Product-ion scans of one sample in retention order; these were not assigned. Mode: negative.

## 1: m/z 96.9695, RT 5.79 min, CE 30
• 78.9591 / 1.000
• 96.9695 / 0.697

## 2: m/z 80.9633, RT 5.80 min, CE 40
• 78.4748 / 0.056
• 80.9635 / 1.000

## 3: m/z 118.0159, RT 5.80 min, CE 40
• 66.0098 / 0.063
• 74.0248 / 0.523
• 90.0099 / 0.359
• 100.9270 / 0.059
• 118.0159 / 1.000

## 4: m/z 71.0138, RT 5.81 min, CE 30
• 54.8286 / 0.071
• 71.0139 / 1.000

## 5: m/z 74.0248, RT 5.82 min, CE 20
• 74.0248 / 1.000

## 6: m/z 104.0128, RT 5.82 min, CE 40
• 74.0247 / 0.072
• 97.0339 / 0.072
• 104.0129 / 1.000

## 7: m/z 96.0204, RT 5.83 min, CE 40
• 78.9591 / 1.000
• 96.0204 / 0.107

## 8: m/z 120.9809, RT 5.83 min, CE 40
• 78.9591 / 1.000

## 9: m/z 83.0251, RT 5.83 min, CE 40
• 56.0348 / 0.061
• 78.0223 / 0.059
• 83.0253 / 1.000

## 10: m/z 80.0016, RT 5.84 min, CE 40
• 78.9592 / 0.053
• 79.9575 / 0.050
• 79.9634 / 0.238
• 80.0017 / 1.000

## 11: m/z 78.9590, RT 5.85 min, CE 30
• 78.9591 / 1.000

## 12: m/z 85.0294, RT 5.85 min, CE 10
• 57.9933 / 0.136
• 85.0296 / 1.000

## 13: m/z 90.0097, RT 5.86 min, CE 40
• 71.9813 / 0.061
• 72.1267 / 0.069
• 80.0527 / 0.055
• 90.0098 / 1.000

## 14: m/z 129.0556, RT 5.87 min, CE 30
• 85.0295 / 1.000
• 129.0561 / 0.082

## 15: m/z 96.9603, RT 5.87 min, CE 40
• 78.9591 / 1.000

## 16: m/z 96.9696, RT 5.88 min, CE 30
• 78.9591 / 1.000
• 96.9696 / 0.658

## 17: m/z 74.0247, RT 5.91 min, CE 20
• 51.8994 / 0.016
• 74.0249 / 1.000

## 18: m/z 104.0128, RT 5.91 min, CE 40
• 52.1905 / 0.072
• 60.6673 / 0.065
• 74.0249 / 0.100
• 98.0672 / 0.076
• 104.0129 / 1.000

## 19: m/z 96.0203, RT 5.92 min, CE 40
• 78.9590 / 0.994
• 96.0203 / 1.000

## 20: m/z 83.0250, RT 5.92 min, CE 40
• 68.0021 / 0.060
• 77.5755 / 0.051
• 83.0252 / 1.000

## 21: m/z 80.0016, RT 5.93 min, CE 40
• 53.6858 / 0.026
• 80.0017 / 1.000

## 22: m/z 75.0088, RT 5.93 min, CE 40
• 75.0087 / 1.000

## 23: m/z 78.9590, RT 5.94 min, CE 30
• 78.9189 / 0.010
• 78.9591 / 1.000

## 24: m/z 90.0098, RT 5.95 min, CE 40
• 90.0099 / 1.000

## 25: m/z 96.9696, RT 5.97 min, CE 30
• 78.9591 / 1.000
• 96.9696 / 0.672

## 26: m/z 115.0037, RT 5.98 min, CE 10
• 71.0139 / 1.000
• 115.0038 / 0.515

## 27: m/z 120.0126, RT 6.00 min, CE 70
• 66.0098 / 0.233
• 93.0207 / 1.000

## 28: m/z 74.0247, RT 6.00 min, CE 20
• 73.9967 / 0.016
• 74.0248 / 1.000

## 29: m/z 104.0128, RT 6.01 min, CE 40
• 74.0249 / 0.075
• 75.7228 / 0.058
• 95.6915 / 0.063
• 95.6998 / 0.063
• 104.0129 / 1.000

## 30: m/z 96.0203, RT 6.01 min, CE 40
• 68.0142 / 0.066
• 78.9591 / 0.688
• 96.0204 / 1.000

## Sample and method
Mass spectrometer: Thermo Orbitrap Exploris 120
Run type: pooled QC
Sample: material: Tumor cells; chromatography: HILIC; Atlantis Premier BEH Z-HILIC Column (2.1 × 100 mm, 1.7 μm)
Title: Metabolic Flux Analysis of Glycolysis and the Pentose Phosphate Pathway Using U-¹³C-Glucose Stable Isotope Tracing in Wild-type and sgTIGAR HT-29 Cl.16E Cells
